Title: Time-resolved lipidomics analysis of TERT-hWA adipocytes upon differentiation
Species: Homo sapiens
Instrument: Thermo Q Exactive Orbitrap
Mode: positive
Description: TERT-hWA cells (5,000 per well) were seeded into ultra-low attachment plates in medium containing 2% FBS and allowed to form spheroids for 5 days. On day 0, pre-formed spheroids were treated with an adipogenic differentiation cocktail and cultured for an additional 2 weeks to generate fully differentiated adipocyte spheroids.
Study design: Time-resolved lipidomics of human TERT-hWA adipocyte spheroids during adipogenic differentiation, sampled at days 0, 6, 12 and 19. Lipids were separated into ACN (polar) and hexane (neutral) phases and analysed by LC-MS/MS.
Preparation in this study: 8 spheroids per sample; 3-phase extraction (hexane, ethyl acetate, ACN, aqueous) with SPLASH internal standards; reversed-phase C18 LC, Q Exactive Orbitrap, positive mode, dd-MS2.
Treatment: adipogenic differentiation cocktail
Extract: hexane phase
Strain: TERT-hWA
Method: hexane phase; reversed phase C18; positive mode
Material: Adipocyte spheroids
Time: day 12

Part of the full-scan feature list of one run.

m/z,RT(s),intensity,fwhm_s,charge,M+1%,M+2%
674.7754,643,4.0e4,272,-,-,-
627.4783,646,2.8e5,11,-,-,-
704.4132,646,1.7e5,22,-,-,-
453.3981,646,6.8e4,32,-,-,-
668.6200,646,6.5e4,30,-,-,-
672.7775,646,5.2e4,121,-,-,-
608.5260,649,2.5e5,32,1,44,-
849.6020,649,7.8e4,11,-,-,-
571.4615,649,5.9e4,118,-,-,-
615.4879,649,5.6e4,62,-,-,-
546.8319,651,1.7e5,750,-,-,-
427.8471,651,5.4e4,484,-,-,-
271.2269,651,3.1e4,30,-,-,-
319.2845,651,2.9e4,30,-,-,-
333.3001,654,5.6e4,422,-,-,-
571.4353,654,5.3e4,19,-,-,-
304.3001,654,4.4e4,70,-,-,-
553.4241,654,4.3e4,14,-,-,-
359.8592,654,3.5e4,56,-,-,-
629.4564,657,3.8e5,14,1,42,-
613.4811,657,1.5e5,27,-,-,-
1072.3098,660,9.3e4,8,1,107,-
504.8610,660,4.9e4,61,-,-,-
731.4675,662,3.1e5,13,1,60,-
550.2184,662,2.3e5,16,1,49,26
372.1362,662,1.4e5,322,-,-,-
426.8421,662,5.7e4,123,-,-,-
335.2211,662,4.2e4,110,-,-,-
444.2876,662,3.8e4,27,-,-,-
311.1469,662,3.4e4,43,-,-,-
267.1207,662,3.3e4,46,-,-,-
820.7794,662,3.3e4,43,-,-,-
280.8380,662,3.2e4,59,-,-,-
265.1798,662,3.1e4,11,-,-,-
582.8636,662,2.7e4,27,-,-,-
614.4843,665,1.6e5,524,-,-,-
576.5570,665,6.0e4,16,-,-,-
316.2122,665,4.0e4,62,-,-,-
284.1861,665,3.7e4,37,-,-,-
429.8440,665,3.5e4,51,-,-,-
342.3004,665,3.4e4,86,-,-,-
283.1508,665,3.2e4,67,-,-,-
603.4607,668,3.8e5,29,1,41,-
626.5354,668,2.4e5,27,1,34,-
553.3699,668,2.3e5,13,1,34,-
538.5205,668,1.4e5,13,-,-,-
619.4347,668,1.4e5,29,1,38,-
515.4133,668,1.3e5,11,-,-,-
560.5023,668,1.3e5,13,-,-,-
518.5152,668,6.4e4,19,-,-,-
590.5156,668,3.8e4,11,-,-,-
274.1646,668,3.7e4,62,-,-,-
317.3054,668,2.9e4,21,-,-,-
392.3738,668,2.9e4,24,-,-,-
318.2280,668,2.9e4,21,-,-,-
414.1834,670,1.2e5,380,-,-,-
567.4399,670,6.6e4,27,-,-,-
438.3493,670,6.3e4,265,-,-,-
634.5414,670,4.7e4,13,-,-,-
322.1863,673,1.3e5,380,-,-,-
601.4809,673,6.9e4,13,-,-,-
596.5262,673,6.6e4,11,-,-,-
575.4655,676,6.9e4,19,-,-,-
373.1397,676,3.2e4,48,-,-,-
253.1423,676,2.7e4,29,-,-,-
736.6096,678,4.2e5,19,1,48,30
764.6393,678,1.5e5,21,1,52,-
757.5387,678,1.5e5,21,1,47,-
408.2304,678,9.0e4,375,-,-,-
409.2721,678,3.2e4,40,-,-,-
280.0970,678,3.0e4,21,-,-,-
715.5493,681,2.4e5,24,1,55,14
710.5937,681,2.3e5,24,1,41,-
731.5223,681,8.2e4,24,1,42,-
421.8890,681,3.4e4,59,-,-,-
352.1030,681,3.3e4,61,-,-,-
468.8914,681,3.0e4,16,-,-,-
283.9732,681,2.9e4,32,-,-,-
334.2227,681,2.7e4,13,-,-,-
520.4737,684,1.4e5,13,1,45,-
541.4027,684,8.3e4,11,-,-,-
549.5080,684,4.6e4,13,-,-,-
400.2336,684,2.8e4,16,-,-,-
643.4920,686,6.5e4,21,-,-,-
801.6216,686,5.4e4,18,-,-,-
399.1785,686,3.7e4,43,-,-,-
964.7851,686,3.5e4,53,-,-,-
436.8577,686,3.5e4,45,-,-,-
286.2015,686,3.4e4,54,-,-,-
255.0589,689,2.2e5,123,-,-,-
372.0663,689,2.0e5,437,-,-,-
788.5540,689,1.6e5,19,1,43,-
546.4893,689,4.8e4,19,-,-,-
513.3715,689,4.5e4,48,-,-,-
533.4565,689,3.8e4,29,-,-,-
352.2483,689,3.6e4,61,-,-,-
719.8551,689,3.5e4,64,-,-,-
406.3296,689,2.9e4,21,-,-,-
793.5090,691,1.7e5,19,1,50,-
816.5854,691,7.8e4,13,-,-,-
569.4554,691,4.8e4,11,-,-,-
775.6063,691,3.7e4,13,-,-,-
380.2800,691,3.5e4,40,-,-,-
375.0670,691,2.6e4,24,-,-,-
715.4730,694,2.1e5,13,1,55,-
650.5363,694,1.7e5,16,1,40,-
634.5415,694,1.5e5,16,-,-,-
760.5309,694,1.2e5,11,-,-,-
655.4926,694,1.1e5,16,1,44,-
662.5723,694,7.1e4,11,-,-,-
671.4647,694,5.6e4,11,-,-,-
767.5816,694,5.5e4,24,-,-,-
678.5677,694,5.2e4,13,-,-,-
762.6254,694,4.9e4,16,-,-,-
334.8372,694,3.8e4,56,-,-,-
385.2352,694,3.4e4,45,-,-,-
280.1755,694,3.3e4,40,-,-,-
359.2540,697,5.8e4,123,-,-,-
631.8101,697,3.9e4,88,-,-,-
455.3139,697,3.6e4,61,-,-,-
688.5214,697,3.5e4,32,-,-,-
271.1527,697,3.2e4,29,-,-,-
799.5280,700,8.8e4,11,-,-,-
794.5718,700,7.7e4,11,-,-,-
822.6044,700,5.8e4,11,-,-,-
391.1075,700,3.3e4,54,-,-,-
624.6409,702,2.9e5,19,1,38,-
1096.0467,702,1.3e5,11,1,77,-
596.6097,702,1.0e5,16,-,-,-
676.5515,702,5.1e4,13,-,-,-
494.8311,702,4.8e4,126,-,-,-
699.7964,702,3.3e4,24,-,-,-
568.5784,705,2.5e5,16,1,38,-
610.6248,705,1.9e5,19,1,38,-
538.8003,705,5.6e4,190,-,-,-
332.8401,705,4.6e4,70,-,-,-
257.0997,705,3.5e4,40,-,-,-
317.3052,705,3.4e4,56,-,-,-
675.5174,708,1.0e5,13,-,-,-
670.5619,708,1.0e5,13,-,-,-
537.5703,708,5.6e4,13,-,-,-
701.5312,708,5.3e4,11,-,-,-
696.5767,708,5.2e4,13,-,-,-
702.5359,708,5.1e4,86,-,-,-
400.9032,708,4.3e4,83,-,-,-
637.4594,710,2.7e5,13,1,52,-
712.2344,710,7.7e4,11,-,-,-
532.5307,710,7.2e4,19,-,-,-
638.5372,710,4.2e4,35,-,-,-
476.9057,710,4.0e4,107,-,-,-
284.1860,710,3.9e4,40,-,-,-
698.5930,710,3.7e4,11,-,-,-
284.9935,710,3.5e4,53,-,-,-
478.1788,710,3.5e4,59,-,-,-
665.5119,713,9.3e4,19,-,-,-
638.5722,716,3.8e5,16,1,44,-
639.4965,716,1.4e5,16,-,-,-
683.4853,716,9.4e4,13,-,-,-
1148.3273,716,7.3e4,11,-,-,-
339.2890,716,7.3e4,16,-,-,-
334.3317,716,6.2e4,319,-,-,-
303.2896,716,3.3e4,51,-,-,-
416.3739,718,1.7e5,437,1,27,-
726.4610,718,1.1e5,16,-,-,-
480.3537,718,3.7e4,75,-,-,-
326.3421,718,3.6e4,21,-,-,-
360.3111,718,3.5e4,64,-,-,-
415.1865,718,3.1e4,80,-,-,-
408.3107,718,3.1e4,19,-,-,-
549.4878,721,4.0e5,13,1,40,-
657.4675,721,2.9e5,13,1,39,-
1155.9729,721,2.6e5,11,1,85,-
311.2575,721,2.6e5,16,-,-,-
313.2735,721,2.6e5,13,-,-,-
464.3741,721,1.8e5,434,-,-,-
567.4990,721,1.2e5,13,-,-,-
406.2805,721,1.2e5,356,-,-,-
979.7581,721,9.8e4,11,1,64,-
633.4863,721,9.2e4,13,-,-,-
754.6207,721,5.5e4,19,-,-,-
329.2300,721,4.1e4,91,-,-,-
626.2160,721,3.9e4,86,-,-,-
558.5099,724,3.3e5,13,-,-,-
504.3609,724,2.4e5,316,-,-,-
717.3875,724,2.3e5,13,1,48,-
579.4402,724,1.4e5,13,-,-,-
715.4728,724,1.2e5,13,1,66,-
474.4886,724,7.8e4,19,-,-,-
716.5527,724,4.6e4,11,-,-,-
628.5004,724,4.5e4,94,-,-,-
319.2843,724,4.3e4,24,-,-,-
328.3212,724,4.3e4,115,-,-,-
374.0633,726,2.0e5,129,-,-,-
268.1756,726,4.4e4,123,-,-,-
316.2120,726,3.5e4,30,-,-,-
744.1706,729,3.1e5,16,1,67,55
641.5124,729,1.6e5,24,1,56,-
636.5570,729,1.4e5,24,1,44,-
775.6067,729,9.2e4,21,1,49,-
770.6507,729,7.5e4,19,-,-,-
269.1363,729,4.3e4,113,-,-,-
332.2064,729,3.9e4,102,-,-,-
269.1748,729,3.8e4,91,-,-,-
439.8721,729,3.7e4,85,-,-,-
271.2270,729,3.4e4,40,-,-,-
299.1468,732,4.7e4,121,-,-,-
330.3005,732,3.8e4,112,-,-,-
313.1621,732,3.7e4,107,-,-,-
311.1468,732,3.1e4,22,-,-,-
271.0330,734,7.3e4,48,-,-,-
409.2724,734,3.3e4,11,-,-,-
394.3017,737,6.0e4,177,-,-,-
785.6259,737,4.9e4,21,-,-,-
886.7685,737,4.2e4,94,-,-,-
258.1703,737,3.5e4,102,-,-,-
385.2352,737,3.5e4,24,-,-,-
259.2055,737,3.4e4,43,-,-,-
699.7970,737,3.1e4,11,-,-,-
569.4340,740,3.0e5,13,1,38,-
671.4865,740,2.2e5,13,-,-,-
694.5629,740,1.3e5,11,-,-,-
278.2693,740,3.3e4,22,-,-,-
666.5309,742,2.4e5,11,1,43,-
545.4572,742,8.4e4,11,-,-,-
724.6076,742,5.8e4,40,-,-,-
462.1472,742,5.4e4,166,-,-,-
740.7655,742,4.2e4,22,-,-,-
434.7807,742,3.8e4,22,-,-,-
274.2015,745,5.7e4,532,-,-,-
448.2912,745,4.6e4,115,-,-,-
378.3581,745,4.6e4,118,-,-,-
352.2480,745,3.8e4,13,-,-,-
265.1801,745,3.5e4,40,-,-,-
666.5667,748,2.8e5,13,1,49,-
381.2996,748,1.8e5,13,-,-,-
736.6450,748,1.4e5,13,-,-,-
708.6137,748,8.9e4,11,-,-,-
1047.7848,748,7.9e4,11,-,-,-
450.3581,748,4.5e4,110,-,-,-
252.9974,748,4.1e4,107,-,-,-
381.3410,748,4.1e4,32,-,-,-
368.8717,748,4.0e4,102,-,-,-
334.8371,748,3.6e4,46,-,-,-
260.1939,748,3.4e4,27,-,-,-
358.2508,750,2.2e5,375,-,-,-
551.5516,750,7.0e4,19,-,-,-
750.6245,750,4.5e4,16,-,-,-
755.5799,750,3.9e4,27,-,-,-
305.2525,750,3.9e4,107,-,-,-
787.8418,750,3.3e4,27,-,-,-
764.6402,753,3.9e5,24,1,51,-
785.5691,753,1.0e5,21,1,72,-
376.0603,753,7.1e4,327,-,-,-
346.0097,753,4.8e4,177,-,-,-
591.4018,753,4.0e4,113,-,-,-
366.2642,753,3.8e4,56,-,-,-
521.4580,753,3.3e4,11,-,-,-
769.5956,756,3.8e5,24,1,53,16
299.2580,756,1.0e5,19,-,-,-
678.5284,756,8.0e4,11,-,-,-
621.4489,756,6.6e4,27,-,-,-
1021.7690,756,4.4e4,16,-,-,-
974.8125,756,4.2e4,51,-,-,-
269.0745,756,4.1e4,112,-,-,-
436.8575,756,4.0e4,35,-,-,-
964.7855,756,3.2e4,43,-,-,-
633.6162,758,2.9e5,13,1,38,-
529.4622,758,2.7e5,13,-,-,-
609.5340,758,1.7e5,13,-,-,-
604.5790,758,1.5e5,11,-,-,-
570.5466,758,1.4e5,11,-,-,-
597.4862,758,1.3e5,13,-,-,-
710.6292,758,8.9e4,16,-,-,-
353.2681,758,6.5e4,13,-,-,-
668.5830,758,6.5e4,16,-,-,-
641.5549,758,6.4e4,19,-,-,-
696.6141,758,6.3e4,11,-,-,-
626.5896,758,6.0e4,16,-,-,-
793.6741,758,5.9e4,16,-,-,-
829.6531,758,4.8e4,16,-,-,-
256.8507,758,4.4e4,83,-,-,-
497.4250,758,4.3e4,134,-,-,-
759.5546,761,3.6e5,19,1,48,18
717.5643,761,2.0e5,21,1,44,-
712.6090,761,2.0e5,21,1,43,-
276.2172,761,3.7e4,40,-,-,-
683.5224,764,2.0e5,19,1,45,-
706.5980,764,1.0e5,24,-,-,-
536.8036,764,6.1e4,188,-,-,-
775.4983,766,3.8e5,11,1,54,-
678.5671,766,2.9e5,27,1,50,-
791.4702,766,1.7e5,11,-,-,-
803.6376,766,1.7e5,19,1,54,-
798.5741,766,1.3e5,11,-,-,-
533.4577,766,1.2e5,13,-,-,-
488.5037,766,7.2e4,21,-,-,-
698.5939,766,6.6e4,40,-,-,-
699.4985,766,6.0e4,11,-,-,-
790.6566,766,4.8e4,11,-,-,-
600.5204,769,3.7e5,29,1,40,-
605.4761,769,2.0e5,13,1,40,-
563.4451,769,1.1e5,21,-,-,-
798.6828,769,9.7e4,21,1,56,-
465.3584,769,4.7e4,16,-,-,-
886.7694,769,4.3e4,54,-,-,-
304.3001,769,4.1e4,54,-,-,-
251.1277,769,4.1e4,129,-,-,-
749.4819,772,2.1e5,19,1,69,-
614.8193,772,1.5e5,712,-,-,-
760.8227,772,1.4e5,494,-,-,-
558.4881,772,1.3e5,19,-,-,-
775.5306,772,9.6e4,19,-,-,-
943.7366,772,8.9e4,24,-,-,-
641.8386,772,8.2e4,402,-,-,-
906.8252,772,7.2e4,62,-,-,-
694.8330,772,7.0e4,429,-,-,-
604.7903,772,6.7e4,187,-,-,-
719.8549,772,6.6e4,161,-,-,-
778.6558,772,6.2e4,83,-,-,-
804.6726,772,4.9e4,21,-,-,-
313.2353,772,4.6e4,35,-,-,-
332.8401,772,4.6e4,97,-,-,-
954.7565,772,4.4e4,22,-,-,-
429.8442,772,4.2e4,19,-,-,-
740.7643,772,4.1e4,51,-,-,-
492.4413,774,3.7e5,13,1,39,-
590.5515,774,3.2e5,16,1,44,-
604.5650,774,1.6e5,16,-,-,-
535.4744,774,1.5e5,14,-,-,-
412.8536,774,1.4e5,443,-,-,-
750.5599,774,1.2e5,416,1,51,-
704.5837,774,9.7e4,19,-,-,-
369.3518,774,9.0e4,19,-,-,-
618.5445,774,8.9e4,16,-,-,-
1099.9019,774,8.9e4,11,-,-,-
393.2880,774,8.4e4,27,-,-,-
356.3889,774,6.4e4,274,-,-,-
752.6403,774,6.1e4,80,-,-,-
465.3776,774,6.1e4,332,-,-,-
478.1785,774,5.7e4,86,-,-,-
807.6901,774,5.5e4,24,-,-,-
674.7754,774,5.5e4,70,-,-,-
281.1652,774,5.4e4,97,-,-,-
359.8591,774,5.2e4,105,-,-,-
295.2269,774,4.8e4,46,-,-,-
272.2223,774,4.7e4,185,-,-,-
266.1964,774,4.6e4,48,-,-,-
429.2615,774,4.6e4,153,-,-,-
257.0997,774,4.0e4,59,-,-,-
601.4715,774,3.6e4,19,-,-,-
804.5925,777,3.7e5,14,1,57,-
548.4353,777,1.7e5,14,-,-,-
647.4105,777,1.5e5,11,-,-,-
776.5609,777,1.4e5,11,-,-,-
576.4877,777,1.2e5,16,-,-,-
781.5167,777,1.2e5,11,1,58,-
301.9005,777,8.3e4,437,-,-,-
286.9074,777,8.0e4,731,-,-,-
1083.9290,777,7.8e4,13,-,-,-
276.1193,777,7.7e4,209,-,-,-
896.7975,777,6.6e4,362,-,-,-
460.3061,777,5.7e4,96,-,-,-
434.7807,777,5.0e4,19,-,-,-
489.8769,777,3.4e4,19,-,-,-
944.7383,780,6.9e4,22,-,-,-
335.2213,780,6.2e4,64,-,-,-
384.3475,780,4.5e4,64,-,-,-
556.8607,782,3.4e5,667,-,-,-
800.5891,782,8.5e4,11,-,-,-
684.8035,782,7.1e4,453,-,-,-
454.2934,782,5.6e4,174,-,-,-
332.9159,782,4.6e4,379,-,-,-
762.8211,782,4.4e4,43,-,-,-
295.2120,782,4.2e4,35,-,-,-
682.8067,785,1.1e5,653,-,-,-
573.8507,785,8.9e4,624,-,-,-
391.1076,785,5.2e4,32,-,-,-
271.1526,785,5.0e4,102,-,-,-
349.0603,785,4.5e4,177,-,-,-
422.2901,785,4.2e4,70,-,-,-
504.8605,785,4.0e4,67,-,-,-
381.3412,785,3.6e4,27,-,-,-
666.5675,788,2.0e5,24,1,43,-
600.4686,788,1.2e5,411,-,-,-
671.5231,788,1.2e5,22,1,65,-
734.4788,791,2.8e5,13,1,54,-
762.5101,791,2.5e5,13,1,60,-
599.4650,791,1.1e5,13,-,-,-
774.5734,791,7.3e4,14,-,-,-
317.3053,791,4.4e4,22,-,-,-
964.7856,791,4.0e4,19,-,-,-
640.5521,793,3.6e5,19,1,40,-
645.5070,793,2.1e5,19,1,45,-
668.5840,793,1.0e5,14,-,-,-
766.5800,793,9.0e4,16,-,-,-
469.3297,793,8.5e4,429,-,-,-
661.4804,793,6.9e4,14,-,-,-
350.9874,793,5.3e4,174,-,-,-
417.3776,793,4.2e4,46,-,-,-
659.5011,796,2.0e5,16,1,45,-
